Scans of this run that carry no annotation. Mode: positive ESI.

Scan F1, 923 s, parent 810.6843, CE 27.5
HIGH, above 40% of base peak at m/z 184.074 627.593.
MID, 10-40% at m/z 86.097 146.982 264.270 751.584.
LOW, below 10% at m/z 72.010 91.951 587.601 626.585 627.503 732.632.

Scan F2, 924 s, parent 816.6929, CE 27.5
HIGH, above 40% of base peak at m/z 184.074.
LOW, below 10% at m/z 86.096 91.950 125.000 185.078 186.078.

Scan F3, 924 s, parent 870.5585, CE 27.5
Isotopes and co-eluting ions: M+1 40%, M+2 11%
HIGH, above 40% of base peak at m/z 802.573.
MID, 10-40% at m/z 91.949 184.074.
LOW, below 10% at m/z 167.980 622.522 641.779.

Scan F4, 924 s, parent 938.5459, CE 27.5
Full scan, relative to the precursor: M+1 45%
HIGH, above 40% of base peak at m/z 802.574.
MID, 10-40% at m/z 91.949 167.980.
LOW, below 10% at m/z 79.955 101.978 126.899 139.074 253.926 288.186 313.002 646.544 646.811.

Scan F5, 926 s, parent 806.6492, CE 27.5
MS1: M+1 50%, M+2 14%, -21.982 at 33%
HIGH, above 40% of base peak at m/z 806.651.
LOW, below 10% at m/z 91.954 184.074 387.289 626.591.

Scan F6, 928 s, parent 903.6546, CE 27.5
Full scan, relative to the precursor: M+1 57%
HIGH, above 40% of base peak at m/z 652.602 776.594.
MID, 10-40% at m/z 86.097 146.982 184.074 835.679.
LOW, below 10% at m/z 91.948 91.954 119.093 148.843 216.040 279.914 309.792 431.531 472.927 630.619 718.885 816.611.

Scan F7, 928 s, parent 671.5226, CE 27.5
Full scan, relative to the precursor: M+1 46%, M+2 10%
HIGH, above 40% of base peak at m/z 671.524.
MID, 10-40% at m/z 91.953 567.439 615.460.
LOW, below 10% at m/z 71.086 85.102 363.096 472.044 541.552 582.391 585.456.

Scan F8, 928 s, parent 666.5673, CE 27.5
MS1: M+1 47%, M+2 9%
HIGH, above 40% of base peak at m/z 91.951.
MID, 10-40% at m/z 60.756 62.652 78.964 113.192 171.539 272.329.

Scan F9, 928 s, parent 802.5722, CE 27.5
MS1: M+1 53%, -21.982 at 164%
HIGH, above 40% of base peak at m/z 184.074 802.570.
MID, 10-40% at m/z 167.981 185.077.
LOW, below 10% at m/z 58.003 76.986 86.097 91.953 172.967 185.992 186.079 345.013 377.282.

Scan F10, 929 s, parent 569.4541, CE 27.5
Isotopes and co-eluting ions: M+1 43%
HIGH, above 40% of base peak at m/z 569.456.
MID, 10-40% at m/z 91.953 244.144 512.386 513.394.
LOW, below 10% at m/z 89.975 123.869 267.019 292.913 457.333.

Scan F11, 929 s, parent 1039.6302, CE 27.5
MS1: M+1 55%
HIGH, above 40% of base peak at m/z 652.599 776.601.
MID, 10-40% at m/z 81.013 86.097 91.952 244.016 308.270 426.438 564.134 826.172 835.662 887.341.

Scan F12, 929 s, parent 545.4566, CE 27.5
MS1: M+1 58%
HIGH, above 40% of base peak at m/z 545.457.
MID, 10-40% at m/z 91.949 91.954.
LOW, below 10% at m/z 80.918 89.981 293.174 293.871.

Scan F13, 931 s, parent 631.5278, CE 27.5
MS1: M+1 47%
HIGH, above 40% of base peak at m/z 631.522.
MID, 10-40% at m/z 91.953 116.049 250.860.

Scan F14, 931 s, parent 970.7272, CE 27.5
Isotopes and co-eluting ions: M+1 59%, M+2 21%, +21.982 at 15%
HIGH, above 40% of base peak at m/z 91.949 91.955 219.175 361.273.
MID, 10-40% at m/z 95.086 112.922 121.101 176.813 245.166 288.814 307.301 392.296 483.117.

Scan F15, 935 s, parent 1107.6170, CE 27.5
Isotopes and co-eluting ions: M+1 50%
HIGH, above 40% of base peak at m/z 91.950 652.600 776.584.
MID, 10-40% at m/z 86.097 115.913 395.042 692.605 835.673 867.263 1054.415.

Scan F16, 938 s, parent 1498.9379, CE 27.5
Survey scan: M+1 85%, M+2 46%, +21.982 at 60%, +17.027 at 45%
HIGH, above 40% of base peak at m/z 186.077 204.087 264.269.
MID, 10-40% at m/z 126.055 144.066 197.988 340.928 410.662 424.116 690.763 925.840 1040.864 1046.919 1165.114.

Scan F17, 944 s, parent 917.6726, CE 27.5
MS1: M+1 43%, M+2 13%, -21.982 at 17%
HIGH, above 40% of base peak at m/z 91.954 666.616 790.607.
MID, 10-40% at m/z 86.097 131.093 146.982 309.281 512.961 849.686.

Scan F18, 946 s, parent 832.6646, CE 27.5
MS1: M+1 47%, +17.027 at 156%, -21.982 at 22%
HIGH, above 40% of base peak at m/z 832.666.
MID, 10-40% at m/z 91.950 184.075.
LOW, below 10% at m/z 74.892 83.998 84.079 86.097 104.120 277.039 402.318 649.519.

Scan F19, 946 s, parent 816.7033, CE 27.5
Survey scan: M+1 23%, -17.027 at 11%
HIGH, above 40% of base peak at m/z 184.074.
MID, 10-40% at m/z 185.077.
LOW, below 10% at m/z 63.950 86.097 91.954 104.107 125.001 186.078 259.820 315.788 427.299 595.388 702.643.

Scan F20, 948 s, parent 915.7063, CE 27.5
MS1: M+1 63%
HIGH, above 40% of base peak at m/z 91.950 915.714.
MID, 10-40% at m/z 372.014 381.655 462.710.

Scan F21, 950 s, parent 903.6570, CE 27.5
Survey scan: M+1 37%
HIGH, above 40% of base peak at m/z 184.074 652.606.
MID, 10-40% at m/z 86.097 91.950 776.591.
LOW, below 10% at m/z 91.955 185.078 684.566 688.220.

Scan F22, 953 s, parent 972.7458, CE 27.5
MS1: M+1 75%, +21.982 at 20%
HIGH, above 40% of base peak at m/z 71.086 91.954.
MID, 10-40% at m/z 88.102 89.012 112.948 238.221 284.273 532.266 535.919 613.557.

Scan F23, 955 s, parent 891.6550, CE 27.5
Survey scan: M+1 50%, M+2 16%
HIGH, above 40% of base peak at m/z 640.603 764.595.
MID, 10-40% at m/z 86.097 146.982 823.669.
LOW, below 10% at m/z 84.955 91.951 147.024 192.838 246.747 251.973 286.339 327.698 378.181 391.411 640.695 735.048 888.180.

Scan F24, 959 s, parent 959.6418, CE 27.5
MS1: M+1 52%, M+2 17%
HIGH, above 40% of base peak at m/z 640.603 764.595.
MID, 10-40% at m/z 86.097 146.982 823.665.
LOW, below 10% at m/z 91.948 91.954 235.003 308.342 356.404 581.960 764.468.

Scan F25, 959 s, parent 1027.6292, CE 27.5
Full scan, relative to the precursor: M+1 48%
HIGH, above 40% of base peak at m/z 640.603 764.594 823.670.
MID, 10-40% at m/z 86.097 91.948 91.954.
LOW, below 10% at m/z 77.113 112.922 146.983 280.022 715.197.

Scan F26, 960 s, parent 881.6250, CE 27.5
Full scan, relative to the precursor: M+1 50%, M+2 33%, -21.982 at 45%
HIGH, above 40% of base peak at m/z 91.953 640.598 764.598.
MID, 10-40% at m/z 86.097 141.024 146.983 161.130 184.074 475.240 748.891 823.666.

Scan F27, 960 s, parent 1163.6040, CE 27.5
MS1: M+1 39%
HIGH, above 40% of base peak at m/z 91.952 640.602 764.594 823.669.
MID, 10-40% at m/z 86.097 91.947 146.982 152.817 180.011 377.114 578.418 903.659 933.233.

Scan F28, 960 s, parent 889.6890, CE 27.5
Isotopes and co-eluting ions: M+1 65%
HIGH, above 40% of base peak at m/z 91.949 889.696.
MID, 10-40% at m/z 91.955 118.849 232.205 288.335 398.815 458.139 609.452.

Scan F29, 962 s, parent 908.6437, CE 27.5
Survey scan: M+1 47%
HIGH, above 40% of base peak at m/z 91.952 640.603 764.598.
MID, 10-40% at m/z 86.097 145.866 146.982 149.969 209.044 650.462 735.843 823.667.

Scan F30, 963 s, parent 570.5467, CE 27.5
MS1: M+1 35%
HIGH, above 40% of base peak at m/z 57.070 71.086 83.086 91.952 95.086 109.102 570.547.
MID, 10-40% at m/z 67.055 69.070 81.070 120.075 254.894.

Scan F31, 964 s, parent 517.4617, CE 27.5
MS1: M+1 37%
HIGH, above 40% of base peak at m/z 517.462.
LOW, below 10% at m/z 88.975 91.949 91.954 128.146 147.026 205.161 265.180.

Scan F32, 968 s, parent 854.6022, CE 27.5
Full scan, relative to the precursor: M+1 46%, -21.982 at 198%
HIGH, above 40% of base peak at m/z 91.953 184.074 854.598.
MID, 10-40% at m/z 98.906 123.921 162.083 167.981 178.928 185.077 185.898 302.749 315.240 329.047 346.188 571.405 646.233 665.471.
LOW, below 10% at m/z 78.088.

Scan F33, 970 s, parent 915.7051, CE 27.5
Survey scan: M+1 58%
HIGH, above 40% of base peak at m/z 915.710.
MID, 10-40% at m/z 91.951 317.210 635.465.
LOW, below 10% at m/z 86.084 91.946 148.927 207.198 241.129 282.032 621.489 702.411 728.120 880.966.

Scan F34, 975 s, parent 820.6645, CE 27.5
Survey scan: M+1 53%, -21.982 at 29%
HIGH, above 40% of base peak at m/z 820.667.
LOW, below 10% at m/z 91.950 126.155 184.074 392.688 640.607.

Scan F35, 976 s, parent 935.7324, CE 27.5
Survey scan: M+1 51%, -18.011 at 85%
HIGH, above 40% of base peak at m/z 335.219 935.736.
MID, 10-40% at m/z 70.988 73.926 91.949 91.955 158.121 369.433 467.573 482.703 831.006 903.619.

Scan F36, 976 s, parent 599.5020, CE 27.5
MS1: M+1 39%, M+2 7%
HIGH, above 40% of base peak at m/z 91.950 599.502.
MID, 10-40% at m/z 54.032 67.043 73.066 247.075.

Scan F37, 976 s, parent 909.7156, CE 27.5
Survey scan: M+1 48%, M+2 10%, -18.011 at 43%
HIGH, above 40% of base peak at m/z 91.951 909.720.
MID, 10-40% at m/z 72.962 185.133 257.208 335.220 594.695.

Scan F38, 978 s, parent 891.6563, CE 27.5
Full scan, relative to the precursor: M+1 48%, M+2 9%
HIGH, above 40% of base peak at m/z 91.951 640.604 764.597.
MID, 10-40% at m/z 86.097 146.983 525.568 823.667 836.337 873.550.
LOW, below 10% at m/z 137.015 174.869.

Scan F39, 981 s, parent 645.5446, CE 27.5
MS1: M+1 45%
HIGH, above 40% of base peak at m/z 645.545.
LOW, below 10% at m/z 57.034 57.070 66.956 71.086 75.879 81.981 85.101 91.950 149.025 321.724 341.302 522.311 613.670.

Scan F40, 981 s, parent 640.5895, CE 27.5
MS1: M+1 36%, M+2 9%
HIGH, above 40% of base peak at m/z 91.953 142.031 178.093 380.817 446.499 499.917 588.811.

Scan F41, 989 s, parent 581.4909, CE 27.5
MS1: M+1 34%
HIGH, above 40% of base peak at m/z 91.953 581.492.
MID, 10-40% at m/z 81.987 91.947 226.809 268.301 292.789 346.989 360.066 364.367.

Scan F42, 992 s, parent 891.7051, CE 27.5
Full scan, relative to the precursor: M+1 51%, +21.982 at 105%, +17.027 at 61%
HIGH, above 40% of base peak at m/z 91.949 640.597 891.696.
MID, 10-40% at m/z 67.058 86.097 178.181 259.211 552.154 611.473 764.590 807.151.

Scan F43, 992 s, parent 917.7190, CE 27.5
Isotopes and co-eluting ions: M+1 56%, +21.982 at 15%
HIGH, above 40% of base peak at m/z 91.952 917.715.
MID, 10-40% at m/z 72.928 76.932 142.133 215.899 249.117 255.185 295.112 371.871 396.222 402.950 431.869 470.452 530.411 637.481.

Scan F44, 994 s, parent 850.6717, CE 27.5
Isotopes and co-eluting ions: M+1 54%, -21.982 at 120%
HIGH, above 40% of base peak at m/z 184.074 850.677.
MID, 10-40% at m/z 91.952.
LOW, below 10% at m/z 86.097 133.177 150.180 178.167.

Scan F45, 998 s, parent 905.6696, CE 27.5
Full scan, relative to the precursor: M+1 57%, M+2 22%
HIGH, above 40% of base peak at m/z 184.074 654.618 778.610.
MID, 10-40% at m/z 86.097 91.951 146.983 837.682.
LOW, below 10% at m/z 67.974 141.007 207.754 462.313 514.946 857.381 859.756.

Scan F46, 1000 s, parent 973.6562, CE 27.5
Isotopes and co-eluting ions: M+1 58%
HIGH, above 40% of base peak at m/z 654.618 778.610.
MID, 10-40% at m/z 86.097 91.949 146.983 837.677.
LOW, below 10% at m/z 91.955 129.083 654.511 817.573 957.147.

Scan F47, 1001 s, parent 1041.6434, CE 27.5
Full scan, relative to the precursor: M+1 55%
HIGH, above 40% of base peak at m/z 654.619 778.610.
MID, 10-40% at m/z 86.097 91.949 146.982 837.685.
LOW, below 10% at m/z 74.900 91.955 93.076 140.132 288.244 365.207 451.128 540.245 591.967 603.386 651.011 778.475.

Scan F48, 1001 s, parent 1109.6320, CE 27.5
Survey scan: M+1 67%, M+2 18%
HIGH, above 40% of base peak at m/z 654.618 778.611.
MID, 10-40% at m/z 86.097 91.953 837.683 868.505.
LOW, below 10% at m/z 89.033 146.983 177.114 343.771 847.268 944.564 1082.192.

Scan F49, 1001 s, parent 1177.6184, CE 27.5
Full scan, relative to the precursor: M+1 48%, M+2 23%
HIGH, above 40% of base peak at m/z 91.952 654.617 778.612 837.679.
MID, 10-40% at m/z 82.101 83.041 86.097 100.876 504.137 506.147 564.496 580.897 584.244.

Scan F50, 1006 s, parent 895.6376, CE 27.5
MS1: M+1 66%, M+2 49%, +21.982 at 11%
HIGH, above 40% of base peak at m/z 654.620 778.612.
MID, 10-40% at m/z 86.097 91.949 91.955 146.982 837.681.
LOW, below 10% at m/z 184.074 438.403.

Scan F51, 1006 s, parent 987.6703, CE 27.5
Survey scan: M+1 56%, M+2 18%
HIGH, above 40% of base peak at m/z 91.951 654.620 778.614.
MID, 10-40% at m/z 86.097 105.142 146.983 153.093 160.956 192.142 256.763 372.672 387.797 436.071 515.872 557.913 837.676.

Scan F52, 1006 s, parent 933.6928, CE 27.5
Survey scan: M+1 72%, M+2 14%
HIGH, above 40% of base peak at m/z 91.950.
MID, 10-40% at m/z 65.947 91.956 120.883 139.150 182.916 893.703.

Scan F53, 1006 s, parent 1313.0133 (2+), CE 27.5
HIGH, above 40% of base peak at m/z 654.616 778.610 837.688.
MID, 10-40% at m/z 655.624 779.616 838.696.
LOW, below 10% at m/z 180.133 184.830 196.902 233.452 339.511 373.919 424.808 823.804 1049.359.

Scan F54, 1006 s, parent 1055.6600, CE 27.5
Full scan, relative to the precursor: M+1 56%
HIGH, above 40% of base peak at m/z 91.954 654.619 778.614.
MID, 10-40% at m/z 86.097 211.032 422.952 612.516 837.679.
LOW, below 10% at m/z 125.087 198.080 431.333.

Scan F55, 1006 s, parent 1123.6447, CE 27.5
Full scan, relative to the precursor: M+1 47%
HIGH, above 40% of base peak at m/z 91.949 654.620 778.609.
MID, 10-40% at m/z 91.955 174.206 238.940 339.155 359.403 518.863 814.469 837.677 996.330 1024.227.

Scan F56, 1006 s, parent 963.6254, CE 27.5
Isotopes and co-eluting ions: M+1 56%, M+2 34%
HIGH, above 40% of base peak at m/z 654.619 778.612.
MID, 10-40% at m/z 86.097 91.951 94.911 139.937 144.015 146.983 184.075.

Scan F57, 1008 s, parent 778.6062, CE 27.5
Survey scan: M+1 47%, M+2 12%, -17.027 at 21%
HIGH, above 40% of base peak at m/z 91.953 146.982 654.615.
MID, 10-40% at m/z 78.877 169.215 184.075 306.752 347.271 457.471.

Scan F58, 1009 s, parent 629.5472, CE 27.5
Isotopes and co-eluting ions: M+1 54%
HIGH, above 40% of base peak at m/z 91.950 629.547.
MID, 10-40% at m/z 53.117 60.487 78.089 79.339 80.194 86.479 108.324 112.445 114.710 116.559 213.405.

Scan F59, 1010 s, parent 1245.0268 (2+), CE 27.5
HIGH, above 40% of base peak at m/z 654.620 778.613 837.684.
MID, 10-40% at m/z 457.151 655.626 779.613 1155.681 1166.038 1279.505 1850.662 2451.419 2486.245.
LOW, below 10% at m/z 217.139 296.249 508.685 591.137 815.661.

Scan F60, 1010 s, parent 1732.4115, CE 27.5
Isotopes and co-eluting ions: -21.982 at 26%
HIGH, above 40% of base peak at m/z 654.616 655.626 778.609.
MID, 10-40% at m/z 125.218 146.982 149.208 199.873 204.816 232.696 299.272 449.513 462.705 566.854 619.390 779.623 837.688.
LOW, below 10% at m/z 123.621 139.109.

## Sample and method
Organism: Mus musculus
Instrument: Thermo Q Exactive Orbitrap
Medium: control diet
Treatment: vehicle
Material: blood plasma
Sample: diet: ctrl; chromatography: Reversed phase; Thermo Acclaim C30 (150 x 2.1mm,3um); sample source: Plasma
Study: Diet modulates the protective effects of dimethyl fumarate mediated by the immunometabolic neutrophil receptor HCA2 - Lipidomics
